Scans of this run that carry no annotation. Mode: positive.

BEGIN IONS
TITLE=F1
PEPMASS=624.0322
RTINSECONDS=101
232.9207 5
248.9128 4
269.9375 6
289.9457 7
290.9201 4
311.9442 3
331.9546 4
351.9614 5
393.9724 7
395.9673 3
413.9762 4
415.9723 4
416.9698 4
457.9822 4
475.9937 13
477.9902 11
540.0024 17
541.0047 6
558.0149 9
622.0277 100
622.1253 5
624.0281 4
END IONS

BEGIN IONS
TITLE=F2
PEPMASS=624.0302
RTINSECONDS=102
125.9916 4
269.9350 6
287.9481 6
290.9258 6
331.9575 8
351.9595 6
354.9420 4
393.9703 9
413.9804 7
415.9845 5
455.9847 14
475.9967 9
477.9879 8
478.9890 4
540.0038 8
558.0149 8
622.0277 100
END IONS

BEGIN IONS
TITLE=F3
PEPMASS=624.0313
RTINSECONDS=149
206.9721 3
269.9445 3
289.9428 4
290.9217 6
331.9493 8
393.9704 9
413.9839 8
455.9958 5
475.9944 4
477.9938 6
540.0081 16
622.0297 100
624.0359 5
END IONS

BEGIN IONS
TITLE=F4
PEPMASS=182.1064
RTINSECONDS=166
100.9923 11
107.0685 20
108.0726 12
111.0099 6
126.0421 6
128.0602 11
129.0216 9
131.0362 22
141.9544 12
145.0155 18
149.0481 9
154.0749 76
157.0544 12
163.0280 15
163.1341 57
164.1365 25
175.0630 11
182.1067 100
END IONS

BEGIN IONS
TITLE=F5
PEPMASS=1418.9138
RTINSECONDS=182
466.3137 6
467.3178 4
488.2979 100
489.3013 31
490.2967 7
931.6290 3
948.6405 5
949.6522 3
953.6035 42
954.6101 29
954.7458 6
955.6133 13
956.6146 3
970.5684 5
END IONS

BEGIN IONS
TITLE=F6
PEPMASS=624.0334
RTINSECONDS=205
125.9900 11
287.9449 5
289.9456 8
311.9426 10
351.9651 8
353.9531 7
373.9604 6
393.9680 8
413.9707 10
475.9960 7
540.0026 16
558.0114 17
622.0273 100
624.0380 9
END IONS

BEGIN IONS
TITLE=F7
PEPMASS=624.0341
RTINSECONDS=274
208.9668 5
289.9420 7
291.9380 6
331.9501 5
351.9593 5
373.9636 6
393.9711 4
413.9752 5
415.9726 14
455.9857 9
475.9961 12
540.0086 11
622.0280 100
624.0297 6
END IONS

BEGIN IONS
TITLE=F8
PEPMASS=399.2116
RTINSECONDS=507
243.0732 4
254.1034 5
296.2992 4
399.2119 100
END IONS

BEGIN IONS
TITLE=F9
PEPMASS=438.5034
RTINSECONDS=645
438.5035 100
END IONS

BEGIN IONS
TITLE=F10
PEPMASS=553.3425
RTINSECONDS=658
172.0994 3
385.1453 2
441.2162 14
443.2159 3
497.2802 100
497.3503 4
498.2803 45
499.2843 5
515.2646 3
538.2982 3
550.6290 4
551.3069 2
551.4940 3
551.6328 7
END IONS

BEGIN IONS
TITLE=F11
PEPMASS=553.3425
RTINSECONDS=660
254.2832 7
282.3158 10
441.2177 13
442.2240 5
464.5286 6
497.2809 100
497.3733 5
498.2833 29
498.3441 7
499.2868 6
550.6296 12
551.6257 6
END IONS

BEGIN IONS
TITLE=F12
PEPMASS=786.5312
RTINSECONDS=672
123.0929 14
124.0868 100
125.0834 13
495.2607 5
663.4526 7
END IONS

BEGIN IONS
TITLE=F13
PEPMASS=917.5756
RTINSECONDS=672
172.0974 48
173.1006 6
252.1370 6
254.1004 100
255.1021 13
257.0947 7
521.2563 10
552.2703 13
565.2338 10
579.2637 23
580.2618 14
607.2546 9
608.2600 7
637.2996 7
639.2841 18
685.4346 60
686.4375 20
687.4382 9
886.5550 5
913.6771 7
917.5769 31
END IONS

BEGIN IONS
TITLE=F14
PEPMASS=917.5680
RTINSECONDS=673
172.0960 53
173.0959 6
194.0736 14
254.1005 100
255.1017 29
256.1057 6
257.1325 7
503.2365 6
566.2504 8
579.2584 14
607.2565 5
639.2808 8
685.4355 47
686.4430 20
915.6007 8
END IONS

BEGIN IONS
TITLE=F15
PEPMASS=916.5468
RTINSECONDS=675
172.0962 50
173.0980 11
194.0780 5
254.1005 100
255.1037 21
503.2486 7
552.2658 5
565.2501 4
566.2446 4
579.2567 8
639.2739 5
640.2885 4
684.1241 4
685.4371 37
685.5510 4
686.4396 21
687.4420 4
703.4401 4
END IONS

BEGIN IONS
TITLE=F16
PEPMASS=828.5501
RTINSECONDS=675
109.1043 6
123.1162 3
124.0874 6
125.0887 6
148.0871 9
162.1043 6
163.0972 13
164.1186 19
165.0808 3
165.1134 66
166.0970 100
167.0797 15
168.1121 6
169.1374 6
181.0477 5
239.2357 4
363.2501 4
491.3252 4
519.4493 4
523.4710 6
524.4708 4
685.4311 10
686.4482 3
828.5488 5
END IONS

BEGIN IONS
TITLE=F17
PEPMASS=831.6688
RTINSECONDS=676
124.0871 11
148.0859 12
165.1135 61
166.0967 100
167.0799 16
167.1174 20
168.0793 6
168.1129 18
169.1049 6
170.1340 6
173.0799 11
421.2594 8
617.4771 11
685.4257 24
686.4470 6
828.7272 6
831.6639 46
END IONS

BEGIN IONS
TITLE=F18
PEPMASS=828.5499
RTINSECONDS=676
124.0878 14
148.0875 23
148.1146 5
162.1031 9
163.0932 7
164.1192 16
165.1137 70
166.0975 100
166.1304 11
167.0811 16
167.0979 20
168.1117 8
169.1138 13
349.2321 5
421.2724 6
501.3545 7
523.4694 9
545.4484 5
548.4755 6
565.4875 6
685.4385 11
686.4403 9
END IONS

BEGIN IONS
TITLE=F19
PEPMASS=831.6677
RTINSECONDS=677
124.0870 10
125.0882 5
148.0871 13
164.1141 6
165.1139 44
166.0973 100
167.1019 17
168.1114 9
173.0799 8
181.0438 6
291.1960 5
349.2394 4
377.2638 7
464.3051 5
520.4498 5
545.4584 6
617.4750 8
659.5216 6
685.4272 7
686.4390 5
687.5442 5
729.5663 4
827.7030 5
831.6666 28
END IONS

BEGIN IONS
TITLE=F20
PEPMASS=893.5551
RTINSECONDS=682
226.9555 10
231.1372 10
476.2193 10
487.2361 7
504.2474 7
505.2455 13
516.2500 12
517.2460 9
531.2435 12
532.2416 17
533.2453 19
534.2437 12
537.2446 8
538.2359 10
539.2427 13
540.2512 11
549.2460 20
550.2479 16
551.2555 13
559.2188 11
560.2360 22
561.2435 29
591.2625 35
592.2615 50
593.2650 69
594.2711 39
608.2570 8
609.2712 16
610.2753 48
611.2786 40
871.5674 14
888.5766 19
889.5761 100
890.5775 70
891.5798 9
893.5484 16
END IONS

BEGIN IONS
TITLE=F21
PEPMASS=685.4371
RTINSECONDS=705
665.4663 2
685.4366 100
END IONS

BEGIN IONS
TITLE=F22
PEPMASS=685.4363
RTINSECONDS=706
496.2737 4
685.4373 100
END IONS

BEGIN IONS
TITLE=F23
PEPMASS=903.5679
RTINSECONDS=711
485.2347 6
503.2429 12
504.2490 9
515.2512 7
519.2408 10
520.2505 11
521.2570 12
522.2583 8
531.2413 23
537.2491 28
538.2601 19
539.2587 11
547.2677 8
559.2369 16
563.2663 39
564.2627 8
565.2490 17
566.2451 12
567.2411 8
575.2678 13
582.2942 6
591.2614 66
592.2655 30
593.2670 8
606.2797 11
607.2526 17
622.2831 6
623.2876 27
624.2914 14
625.2653 34
626.2671 17
627.2708 6
629.2229 6
661.2975 13
901.5859 100
903.5703 86
END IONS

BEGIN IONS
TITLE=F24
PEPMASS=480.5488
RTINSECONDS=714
413.2587 5
478.2332 5
478.5342 8
480.5485 100
END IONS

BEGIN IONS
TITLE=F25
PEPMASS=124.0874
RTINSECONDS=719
107.0601 7
124.0871 100
END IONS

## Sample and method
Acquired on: maXis
This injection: run type: blank
Project: Cyanobacteria Plate 32 33 34
Repository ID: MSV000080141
